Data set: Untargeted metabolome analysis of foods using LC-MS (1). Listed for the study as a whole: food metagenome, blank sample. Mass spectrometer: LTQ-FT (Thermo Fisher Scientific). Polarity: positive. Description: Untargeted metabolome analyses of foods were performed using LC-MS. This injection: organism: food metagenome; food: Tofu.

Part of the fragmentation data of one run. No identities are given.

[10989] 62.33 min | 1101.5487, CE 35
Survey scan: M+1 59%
   peak_mz  rel. int.
   784.969        100
   940.415         88

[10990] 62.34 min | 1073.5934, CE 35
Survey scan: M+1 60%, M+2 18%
   peak_mz  rel. int.
   521.294         34
   562.471         37
   822.104         11
   982.016        100

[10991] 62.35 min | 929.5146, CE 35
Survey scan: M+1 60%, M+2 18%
   peak_mz  rel. int.
   327.022         14
   382.060         13
   485.592         17
   723.923        100
   809.088         27
   814.614         42
   839.910         26
   897.972         64
   911.452         37

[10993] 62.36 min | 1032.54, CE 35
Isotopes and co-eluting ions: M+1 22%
   peak_mz  rel. int.
   759.411         51
   826.715         48
   988.210         51
  1014.701        100
  1015.422         41

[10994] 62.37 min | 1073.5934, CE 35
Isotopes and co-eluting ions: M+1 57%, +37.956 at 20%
   peak_mz  rel. int.
   353.110         90
   645.691        100
   754.381         86
   837.045         72
   891.395         95

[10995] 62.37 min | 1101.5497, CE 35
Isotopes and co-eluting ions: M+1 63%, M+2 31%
   peak_mz  rel. int.
   553.571         79
  1038.286        100

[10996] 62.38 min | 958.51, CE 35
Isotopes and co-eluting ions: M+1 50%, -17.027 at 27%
   peak_mz  rel. int.
   485.326         58
   503.406         16
   591.152         35
   632.710         72
   665.350        100
   675.733         13
   795.969         57
   897.813         71
   898.781         20
   899.613         92

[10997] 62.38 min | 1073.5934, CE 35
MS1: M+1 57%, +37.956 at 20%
   peak_mz  rel. int.
   313.878          9
   342.205         34
   729.881         10
   754.002         24
   977.762         40
   982.021        100
  1017.731         29
  1048.095         63

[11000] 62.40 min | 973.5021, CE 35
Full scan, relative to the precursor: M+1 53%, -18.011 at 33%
   peak_mz  rel. int.
   289.299         13
   437.313         16
   455.382         11
   529.145         14
   554.132         21
   613.587         60
   899.420        100
   913.175         27
   937.372         45
   947.313         22

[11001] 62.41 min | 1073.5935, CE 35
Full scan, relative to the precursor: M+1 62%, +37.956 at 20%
   peak_mz  rel. int.
   713.364         11
   815.324         13
   860.213          7
   922.605         23
   971.178         24
   981.958        100
   990.430         44
  1028.356         12
  1031.035          7
  1042.692         10

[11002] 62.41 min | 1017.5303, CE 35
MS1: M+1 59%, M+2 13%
   peak_mz  rel. int.
   327.021        100

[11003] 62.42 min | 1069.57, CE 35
   peak_mz  rel. int.
   327.231         75
   506.271         26
   685.683         32
   775.160         41
   869.857         24
   936.324        100
   988.383         73
  1022.024         95
  1025.327         66
  1052.176         41

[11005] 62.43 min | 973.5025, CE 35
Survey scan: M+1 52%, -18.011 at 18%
   peak_mz  rel. int.
   455.074         68
   595.468         34
   613.177         64
   630.689         51
   689.875         30
   705.314        100
   868.646         18
   912.824         21
   937.395         56
   957.285         36

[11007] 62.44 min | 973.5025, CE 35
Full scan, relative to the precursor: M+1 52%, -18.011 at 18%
   peak_mz  rel. int.
   615.117         15
   786.472         49
   869.130         36
   881.100        100
   938.191         66
   944.175         64

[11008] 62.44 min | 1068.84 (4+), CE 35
   peak_mz  rel. int.
  1902.064         35
  1908.891         24
  1948.100         48
  1955.314         97
  1960.774        100
  1973.453         54
  1975.560         51
  1981.936         27
  1996.142         83
  1999.773         29

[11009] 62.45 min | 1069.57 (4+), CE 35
   peak_mz  rel. int.
  1232.726         13
  1806.123          9
  1906.485          9
  1943.573         11
  1945.215        100
  1946.994         14
  1955.006         23
  1968.723         48
  1980.993         26
  1985.664         95

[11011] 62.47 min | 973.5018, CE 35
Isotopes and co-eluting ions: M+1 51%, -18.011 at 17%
   peak_mz  rel. int.
   452.902         14
   570.644         33
   613.424         19
   646.212         21
   649.082         55
   827.790         28
   896.405         16
   931.853         60
   941.136         22
   947.938        100

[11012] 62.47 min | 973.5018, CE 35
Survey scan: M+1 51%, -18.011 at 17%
   peak_mz  rel. int.
   390.456         59
   533.290         42
   553.587         48
   613.010         19
   614.111         67
   632.279         11
   812.430        100
   832.278         42
   916.523         62
   956.438         24

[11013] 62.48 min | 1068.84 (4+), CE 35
   peak_mz  rel. int.
  1375.243         21
  1874.099         55
  1891.832        100
  1921.983         61
  1927.370         25
  1945.862         91
  1971.687         21
  1976.338         48
  1980.100         70
  1990.231         25

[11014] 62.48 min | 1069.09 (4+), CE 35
   peak_mz  rel. int.
  1024.450          4
  1480.545          3
  1865.938         16
  1871.054          4
  1893.806          6
  1902.293        100
  1926.312          3
  1943.397          4
  1967.876          5
  1976.317          8

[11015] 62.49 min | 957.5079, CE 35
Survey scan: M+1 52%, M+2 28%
   peak_mz  rel. int.
   430.363         23
   485.309         60
   813.098         57
   900.828         15
   907.396        100

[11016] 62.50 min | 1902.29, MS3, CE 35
   peak_mz  rel. int.
  1821.667         30
  1845.485         51
  1847.504         27
  1857.936         42
  1885.035         24
  1886.557         43
  1890.430        100
  1891.226         49
  1893.285         24
  1899.160         16

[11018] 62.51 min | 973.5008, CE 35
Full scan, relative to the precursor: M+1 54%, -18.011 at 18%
   peak_mz  rel. int.
   455.237         65
   456.354         30
   461.522         20
   463.376         27
   586.381         39
   614.008         84
   842.048         34
   876.215         36
   882.561         55
   926.621        100

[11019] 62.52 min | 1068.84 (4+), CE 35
   peak_mz  rel. int.
  1375.142         27
  1917.428         52
  1921.873         78
  1930.199         37
  1945.159        100
  1963.715         74
  1974.237         17
  1976.178         19
  1986.957         41
  1989.110         18

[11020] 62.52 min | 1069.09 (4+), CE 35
   peak_mz  rel. int.
  1137.611         17
  1873.496        100
  1920.412         18
  1937.810         31
  1965.522         55
  1966.760         72
  1974.088         31
  1975.203         66
  1984.503         55
  1985.821         92

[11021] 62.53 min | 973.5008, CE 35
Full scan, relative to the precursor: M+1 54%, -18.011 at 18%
   peak_mz  rel. int.
   461.193        100
   598.266         18
   659.601         40
   665.606         27
   819.646         89
   893.138         22
   931.487         36

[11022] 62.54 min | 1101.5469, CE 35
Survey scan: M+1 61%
   peak_mz  rel. int.
   740.612         15
   779.914         37
   857.452         77
   947.560         19
   957.714         81
   981.085        100
  1040.418         39

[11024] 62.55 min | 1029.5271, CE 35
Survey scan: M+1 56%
   peak_mz  rel. int.
   310.372         67
   382.964         12
   423.313         43
   864.260         29
   927.365         31
   958.078         24
   991.076         48
  1017.813        100

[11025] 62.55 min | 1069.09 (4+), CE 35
   peak_mz  rel. int.
  1006.177         29
  1137.884         20
  1509.481         19
  1918.732        100
  1931.448         19
  1960.356         29
  1963.489         75
  1965.679         22
  1968.430         33
  1985.979         19

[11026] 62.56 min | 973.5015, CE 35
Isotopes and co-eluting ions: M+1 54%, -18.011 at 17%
   peak_mz  rel. int.
   438.205         27
   455.105         17
   461.336         19
   595.456         25
   615.222         31
   631.198         21
   790.727         33
   885.998         14
   939.174         13
   950.107        100
